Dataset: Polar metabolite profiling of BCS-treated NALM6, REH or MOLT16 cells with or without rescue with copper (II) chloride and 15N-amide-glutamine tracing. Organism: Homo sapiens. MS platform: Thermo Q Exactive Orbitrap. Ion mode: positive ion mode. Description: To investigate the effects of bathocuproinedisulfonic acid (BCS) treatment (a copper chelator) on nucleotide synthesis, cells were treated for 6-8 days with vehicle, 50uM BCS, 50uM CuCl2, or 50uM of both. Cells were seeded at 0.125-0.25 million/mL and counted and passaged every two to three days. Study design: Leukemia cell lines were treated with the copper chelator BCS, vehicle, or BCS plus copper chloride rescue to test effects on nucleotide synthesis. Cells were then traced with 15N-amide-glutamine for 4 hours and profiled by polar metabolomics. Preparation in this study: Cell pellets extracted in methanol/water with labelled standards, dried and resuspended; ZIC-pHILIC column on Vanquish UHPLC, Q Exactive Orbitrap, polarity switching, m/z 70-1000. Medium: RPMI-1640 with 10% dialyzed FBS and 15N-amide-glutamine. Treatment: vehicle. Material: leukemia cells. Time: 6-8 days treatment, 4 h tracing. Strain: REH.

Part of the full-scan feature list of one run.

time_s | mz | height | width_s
437 | 166.061 | 7.9e4 | 18
437 | 317.085 | 7.9e4 | 9
437 | 287.086 | 7.5e4 | 12
437 | 391.097 | 7.4e4 | 13
437 | 135.067 | 7.2e4 | 16
437 | 213.087 | 6.8e4 | 10
437 | 286.248 | 6.6e4 | 25
437 | 243.097 | 6.5e4 | 10
439 | 100.112 | 7.7e5 | 15
439 | 306.081 | 6.7e5 | 12
439 | 127.050 | 5.6e5 | 10
439 | 75.076 | 5.4e5 | 15
439 | 117.068 | 5.3e5 | 15
439 | 124.123 | 3.6e5 | 9
439 | 121.081 | 3.0e5 | 15
439 | 135.081 | 1.9e5 | 6
439 | 328.062 | 1.8e5 | 9
439 | 434.128 | 1.7e5 | 10
439 | 421.144 | 1.6e5 | 9
439 | 88.112 | 1.6e5 | 10
439 | 217.118 | 1.3e5 | 13
439 | 143.045 | 1.0e5 | 15
439 | 373.122 | 8.4e4 | 9
439 | 80.050 | 7.1e4 | 15
439 | 214.071 | 7.1e4 | 18
439 | 233.065 | 6.8e4 | 6
439 | 256.175 | 6.5e4 | 30
440 | 156.077 | 5.0e5 | 12
440 | 229.081 | 4.7e5 | 10
440 | 538.005 | 3.7e5 | 10
440 | 124.081 | 3.7e5 | 10
440 | 272.076 | 3.3e5 | 41
440 | 99.068 | 2.9e5 | 9
440 | 258.060 | 2.4e5 | 9
440 | 184.007 | 2.4e5 | 12
440 | 307.112 | 1.4e5 | 22
440 | 195.062 | 1.1e5 | 15
440 | 348.091 | 7.1e4 | 10
440 | 160.024 | 6.7e4 | 13
440 | 254.095 | 6.7e4 | 9
442 | 124.082 | 8.3e5 | 15
442 | 116.074 | 4.7e5 | 16
442 | 124.050 | 4.1e5 | 12
442 | 191.103 | 2.1e5 | 18
442 | 316.065 | 1.2e5 | 18
442 | 278.099 | 8.1e4 | 22
443 | 124.077 | 1.6e5 | 16
443 | 148.087 | 1.4e5 | 22
443 | 101.035 | 8.5e4 | 18
443 | 162.090 | 7.0e4 | 10
445 | 128.118 | 5.5e5 | 18
445 | 99.092 | 1.1e5 | 10
446 | 74.097 | 8.9e5 | 15
446 | 136.076 | 7.5e5 | 6
446 | 111.092 | 5.1e5 | 15
446 | 384.152 | 4.2e5 | 19
446 | 89.071 | 2.9e5 | 9
446 | 126.094 | 2.6e5 | 16
446 | 130.098 | 2.4e5 | 13
446 | 104.071 | 2.3e5 | 16
446 | 87.055 | 2.3e5 | 15
446 | 181.109 | 2.1e5 | 36
446 | 113.108 | 2.1e5 | 12
446 | 157.097 | 1.9e5 | 16
446 | 115.087 | 1.8e5 | 12
446 | 116.037 | 1.3e5 | 16
446 | 144.113 | 1.3e5 | 34
446 | 341.046 | 1.3e5 | 28
446 | 174.998 | 1.2e5 | 9
446 | 114.103 | 1.1e5 | 7
446 | 71.069 | 1.1e5 | 24
446 | 246.060 | 1.0e5 | 6
446 | 169.978 | 9.7e4 | 18
446 | 146.093 | 9.1e4 | 10
446 | 183.124 | 9.1e4 | 27
446 | 115.123 | 9.0e4 | 21
446 | 152.118 | 8.8e4 | 31
446 | 158.165 | 8.4e4 | 58
448 | 112.087 | 6.6e5 | 21
448 | 202.109 | 6.1e5 | 33
448 | 151.098 | 5.0e5 | 24
448 | 153.114 | 4.2e5 | 16
448 | 122.072 | 4.0e5 | 28
448 | 138.103 | 3.8e5 | 36
448 | 155.093 | 3.5e5 | 89
448 | 97.076 | 3.2e5 | 15
448 | 102.066 | 2.8e5 | 10
448 | 136.087 | 2.4e5 | 36
448 | 73.076 | 2.0e5 | 12
448 | 84.056 | 2.0e5 | 30
448 | 220.119 | 1.6e5 | 33
448 | 194.103 | 1.5e5 | 27
448 | 176.106 | 1.4e5 | 61
448 | 100.051 | 1.2e5 | 12
448 | 113.035 | 1.2e5 | 9
448 | 182.104 | 1.1e5 | 28
448 | 154.134 | 9.3e4 | 18
448 | 189.124 | 7.9e4 | 21
448 | 178.035 | 6.8e4 | 21
449 | 786.159 | 2.3e5 | 13
449 | 499.067 | 1.3e5 | 6
449 | 182.093 | 1.2e5 | 44
449 | 94.053 | 9.0e4 | 27
451 | 124.083 | 7.2e5 | 13
451 | 183.085 | 7.1e5 | 16
451 | 124.051 | 5.0e5 | 7
451 | 111.067 | 4.7e5 | 27
451 | 112.051 | 3.7e5 | 28
451 | 98.048 | 3.5e5 | 13
451 | 113.071 | 2.9e5 | 49
451 | 124.079 | 2.7e5 | 10
451 | 111.079 | 2.7e5 | 19
451 | 96.056 | 2.0e5 | 28
451 | 95.060 | 1.8e5 | 25
451 | 82.053 | 1.6e5 | 41
451 | 121.064 | 1.6e5 | 19
451 | 107.061 | 1.0e5 | 31
451 | 243.134 | 9.5e4 | 61
451 | 108.056 | 7.1e4 | 19
452 | 166.109 | 8.8e5 | 36
452 | 139.074 | 8.7e5 | 12
452 | 124.091 | 7.7e5 | 22
452 | 284.069 | 5.7e5 | 31
452 | 197.104 | 4.3e5 | 83
452 | 124.124 | 4.0e5 | 18
452 | 161.082 | 3.8e5 | 28
452 | 138.066 | 3.4e5 | 84
452 | 99.068 | 3.2e5 | 12
452 | 97.064 | 3.0e5 | 13
452 | 180.096 | 2.0e5 | 33
452 | 98.075 | 2.0e5 | 27
452 | 309.064 | 1.8e5 | 12
452 | 143.034 | 1.8e5 | 30
452 | 96.068 | 1.5e5 | 25
452 | 219.135 | 1.5e5 | 67
452 | 98.097 | 9.3e4 | 24
452 | 150.067 | 6.9e4 | 10
454 | 119.049 | 5.9e5 | 13
454 | 156.077 | 4.4e5 | 16
454 | 319.063 | 4.4e5 | 28
454 | 322.075 | 3.2e5 | 38
454 | 814.929 | 2.8e5 | 10
454 | 209.045 | 2.6e5 | 25
454 | 279.070 | 2.2e5 | 18
454 | 381.044 | 2.2e5 | 12
454 | 141.018 | 1.6e5 | 21
454 | 149.095 | 1.6e5 | 46
454 | 113.023 | 1.4e5 | 22
454 | 173.045 | 1.3e5 | 31
454 | 217.045 | 1.3e5 | 18
454 | 248.095 | 8.2e4 | 16
454 | 172.072 | 7.1e4 | 27
454 | 185.104 | 6.9e4 | 18
454 | 189.114 | 6.6e4 | 27
455 | 171.077 | 8.4e5 | 13
455 | 156.074 | 8.0e5 | 13
455 | 227.055 | 7.3e5 | 24
455 | 206.102 | 7.2e5 | 16
455 | 191.106 | 6.4e5 | 13
455 | 147.044 | 5.6e5 | 13
455 | 187.072 | 5.1e5 | 27
455 | 197.045 | 4.6e5 | 18
455 | 119.082 | 3.3e5 | 16
455 | 144.097 | 3.2e5 | 18
455 | 289.072 | 2.7e5 | 33
455 | 173.082 | 2.6e5 | 13
455 | 124.095 | 2.4e5 | 61
455 | 301.031 | 2.4e5 | 22
455 | 183.029 | 2.3e5 | 10
455 | 118.065 | 1.9e5 | 21
455 | 555.111 | 1.8e5 | 13
455 | 169.061 | 1.8e5 | 10
455 | 129.092 | 1.7e5 | 12
455 | 399.069 | 1.6e5 | 12
455 | 547.128 | 1.5e5 | 15
455 | 228.050 | 1.4e5 | 37
455 | 185.045 | 1.4e5 | 24
455 | 453.173 | 1.2e5 | 10
455 | 380.143 | 1.1e5 | 19
455 | 91.054 | 9.4e4 | 25
455 | 155.071 | 9.0e4 | 9
455 | 168.096 | 8.3e4 | 30
455 | 318.117 | 8.1e4 | 19
455 | 172.141 | 7.9e4 | 6
455 | 76.039 | 7.3e4 | 6
456 | 124.074 | 8.7e4 | 21
456 | 109.063 | 8.6e4 | 27
458 | 184.061 | 3.2e5 | 40
458 | 389.030 | 2.2e5 | 15
458 | 377.087 | 1.7e5 | 12
458 | 703.008 | 1.2e5 | 18
458 | 71.060 | 1.1e5 | 41
458 | 167.034 | 1.1e5 | 28
458 | 139.062 | 8.1e4 | 19
458 | 123.067 | 6.9e4 | 19
459 | 321.128 | 7.6e5 | 12
459 | 101.071 | 7.5e5 | 15
459 | 220.095 | 5.8e5 | 13
459 | 195.136 | 3.4e5 | 34
459 | 75.076 | 1.8e5 | 22
459 | 197.123 | 1.1e5 | 27
459 | 130.123 | 1.1e5 | 36
459 | 113.035 | 9.2e4 | 19
459 | 179.082 | 9.2e4 | 19
461 | 103.087 | 8.4e5 | 9
461 | 125.082 | 8.2e5 | 7
461 | 124.083 | 6.1e5 | 10
461 | 166.098 | 2.6e5 | 81
461 | 165.114 | 2.6e5 | 34
461 | 142.098 | 2.5e5 | 7
461 | 399.145 | 2.3e5 | 21
461 | 139.098 | 2.0e5 | 34
461 | 99.092 | 1.3e5 | 12
461 | 114.103 | 1.1e5 | 12
461 | 140.118 | 1.1e5 | 34
461 | 168.113 | 1.1e5 | 31
461 | 184.108 | 1.0e5 | 25
461 | 156.113 | 1.0e5 | 34
461 | 198.076 | 1.0e5 | 22
461 | 175.090 | 1.0e5 | 53
461 | 164.082 | 1.0e5 | 40
461 | 150.076 | 9.9e4 | 22
461 | 326.083 | 9.7e4 | 25
461 | 168.069 | 9.0e4 | 36
461 | 195.088 | 8.1e4 | 61
461 | 100.051 | 6.9e4 | 10
462 | 217.082 | 6.0e5 | 24
462 | 367.048 | 4.3e5 | 27
462 | 201.051 | 2.9e5 | 21
462 | 153.066 | 2.7e5 | 24
462 | 382.133 | 2.6e5 | 22
462 | 290.099 | 1.6e5 | 21
462 | 167.129 | 1.4e5 | 9
462 | 293.105 | 1.4e5 | 30
462 | 155.034 | 1.3e5 | 27
462 | 152.057 | 9.2e4 | 12
462 | 358.367 | 8.8e4 | 19
462 | 101.067 | 7.8e4 | 18
467 | 156.077 | 4.8e5 | 6
468 | 286.054 | 2.9e5 | 13
468 | 275.074 | 1.4e5 | 30
468 | 147.092 | 1.1e5 | 46
470 | 122.097 | 8.4e5 | 33
470 | 269.099 | 7.5e5 | 33
470 | 318.078 | 6.3e5 | 13
470 | 160.133 | 6.3e5 | 15
470 | 420.331 | 5.0e5 | 39
470 | 289.054 | 4.6e5 | 18
470 | 192.087 | 4.5e5 | 38
470 | 233.076 | 4.0e5 | 16
470 | 296.096 | 3.6e5 | 15
470 | 290.086 | 3.5e5 | 16
470 | 760.578 | 3.3e5 | 18
470 | 329.047 | 3.2e5 | 18
470 | 261.060 | 3.1e5 | 37
470 | 257.026 | 2.9e5 | 15
470 | 174.077 | 2.8e5 | 38
470 | 239.139 | 2.6e5 | 9
470 | 444.379 | 2.5e5 | 33
470 | 242.066 | 2.2e5 | 22
470 | 194.066 | 2.1e5 | 15
470 | 144.029 | 2.0e5 | 27
470 | 280.102 | 1.9e5 | 13
470 | 460.203 | 1.8e5 | 31
470 | 788.611 | 1.8e5 | 15
470 | 288.070 | 1.7e5 | 15
470 | 389.118 | 1.7e5 | 27
470 | 150.128 | 1.6e5 | 15
470 | 302.086 | 1.5e5 | 33
470 | 366.138 | 1.5e5 | 12
470 | 301.052 | 1.4e5 | 30
470 | 371.091 | 1.2e5 | 16
470 | 171.040 | 1.1e5 | 21
470 | 196.061 | 1.1e5 | 27
470 | 144.102 | 1.1e5 | 16
470 | 276.195 | 1.1e5 | 33
470 | 299.086 | 1.1e5 | 16
470 | 316.063 | 1.0e5 | 24
470 | 322.112 | 9.6e4 | 16
470 | 178.159 | 9.5e4 | 34
470 | 148.097 | 9.3e4 | 18
470 | 720.586 | 9.2e4 | 31
470 | 199.072 | 8.3e4 | 19
470 | 347.057 | 7.7e4 | 12
471 | 100.112 | 8.5e5 | 12
471 | 222.097 | 7.2e5 | 25
471 | 124.100 | 6.6e5 | 4
471 | 274.103 | 6.2e5 | 13
471 | 191.103 | 6.1e5 | 19
471 | 294.081 | 4.1e5 | 19
471 | 262.091 | 3.4e5 | 25
471 | 263.087 | 2.8e5 | 31
471 | 746.603 | 2.7e5 | 25
471 | 285.093 | 2.2e5 | 28
471 | 135.081 | 1.9e5 | 13
471 | 302.242 | 1.7e5 | 9
471 | 77.091 | 1.7e5 | 19
471 | 212.056 | 1.6e5 | 13
471 | 319.112 | 1.6e5 | 12
471 | 72.081 | 1.5e5 | 19
471 | 291.118 | 1.4e5 | 22
471 | 230.113 | 1.4e5 | 19
471 | 337.030 | 1.4e5 | 31
471 | 257.076 | 1.3e5 | 18
471 | 234.072 | 1.3e5 | 16
471 | 198.186 | 1.2e5 | 36
471 | 156.066 | 1.2e5 | 30
471 | 150.058 | 1.1e5 | 22
471 | 251.185 | 1.1e5 | 41
471 | 130.087 | 1.0e5 | 50
471 | 327.007 | 9.7e4 | 71
471 | 85.028 | 9.1e4 | 24
471 | 313.142 | 8.6e4 | 30
471 | 186.088 | 8.3e4 | 40
471 | 172.116 | 7.5e4 | 15
471 | 145.061 | 7.4e4 | 16
471 | 142.123 | 6.9e4 | 42
473 | 461.358 | 3.3e5 | 24
473 | 418.960 | 2.7e5 | 15
473 | 128.144 | 1.8e5 | 13
473 | 457.303 | 1.7e5 | 37
473 | 205.191 | 1.4e5 | 21
473 | 308.096 | 1.2e5 | 22
473 | 663.452 | 1.2e5 | 34
473 | 734.566 | 1.0e5 | 34
473 | 188.092 | 9.2e4 | 30
473 | 202.181 | 8.3e4 | 25
473 | 134.071 | 7.8e4 | 27
473 | 126.087 | 7.5e4 | 28
473 | 315.173 | 6.9e4 | 21
474 | 128.107 | 7.3e4 | 70
476 | 102.055 | 8.5e5 | 12
476 | 89.035 | 7.5e5 | 16
476 | 126.094 | 2.5e5 | 31
476 | 317.096 | 9.9e4 | 15
476 | 333.092 | 9.5e4 | 27
476 | 256.175 | 8.4e4 | 19
476 | 127.062 | 6.9e4 | 21
477 | 359.107 | 8.2e5 | 9
477 | 236.076 | 7.7e5 | 9
477 | 144.066 | 7.5e5 | 18
477 | 246.000 | 7.5e5 | 18
477 | 145.100 | 6.8e5 | 9
477 | 280.135 | 6.3e5 | 40
477 | 214.032 | 6.0e5 | 16
477 | 253.103 | 5.8e5 | 15
477 | 209.077 | 5.2e5 | 7
477 | 220.081 | 5.0e5 | 15
477 | 166.071 | 4.7e5 | 9
477 | 252.107 | 4.3e5 | 22
477 | 236.014 | 4.0e5 | 24
477 | 275.087 | 4.0e5 | 15
477 | 195.062 | 3.4e5 | 9
477 | 721.503 | 3.2e5 | 13
477 | 146.045 | 2.9e5 | 16
477 | 173.201 | 2.9e5 | 15
477 | 219.097 | 2.9e5 | 10
477 | 347.107 | 2.8e5 | 10
477 | 258.059 | 2.7e5 | 16
477 | 195.123 | 2.6e5 | 25
477 | 237.108 | 2.4e5 | 16
477 | 205.082 | 2.3e5 | 9
477 | 172.133 | 2.3e5 | 21
477 | 246.060 | 2.2e5 | 18
477 | 124.099 | 2.2e5 | 6
477 | 198.089 | 2.1e5 | 9
477 | 234.077 | 2.1e5 | 34
477 | 245.126 | 1.9e5 | 19
477 | 327.102 | 1.9e5 | 9
477 | 379.085 | 1.8e5 | 12
477 | 212.165 | 1.8e5 | 16
477 | 387.122 | 1.6e5 | 7
477 | 75.055 | 1.6e5 | 80
477 | 264.071 | 1.6e5 | 16
477 | 385.127 | 1.5e5 | 12
477 | 146.165 | 1.5e5 | 19
477 | 164.067 | 1.5e5 | 40
477 | 146.081 | 1.5e5 | 22
477 | 180.087 | 1.5e5 | 19
477 | 264.107 | 1.4e5 | 16
477 | 251.095 | 1.4e5 | 27
477 | 270.102 | 1.4e5 | 49
477 | 259.092 | 1.3e5 | 31
477 | 200.017 | 1.3e5 | 15
477 | 345.091 | 1.3e5 | 15
477 | 518.257 | 1.3e5 | 27
477 | 310.110 | 1.2e5 | 31
477 | 307.112 | 1.2e5 | 9
477 | 189.051 | 1.2e5 | 21
477 | 189.197 | 1.0e5 | 30
477 | 352.122 | 1.0e5 | 24
477 | 144.113 | 9.6e4 | 19
477 | 338.341 | 9.3e4 | 22
477 | 311.107 | 9.3e4 | 9
477 | 175.043 | 9.0e4 | 15
477 | 222.061 | 8.7e4 | 12
477 | 297.133 | 8.2e4 | 15
477 | 333.061 | 8.1e4 | 12
477 | 146.093 | 7.8e4 | 13
477 | 176.093 | 7.4e4 | 28
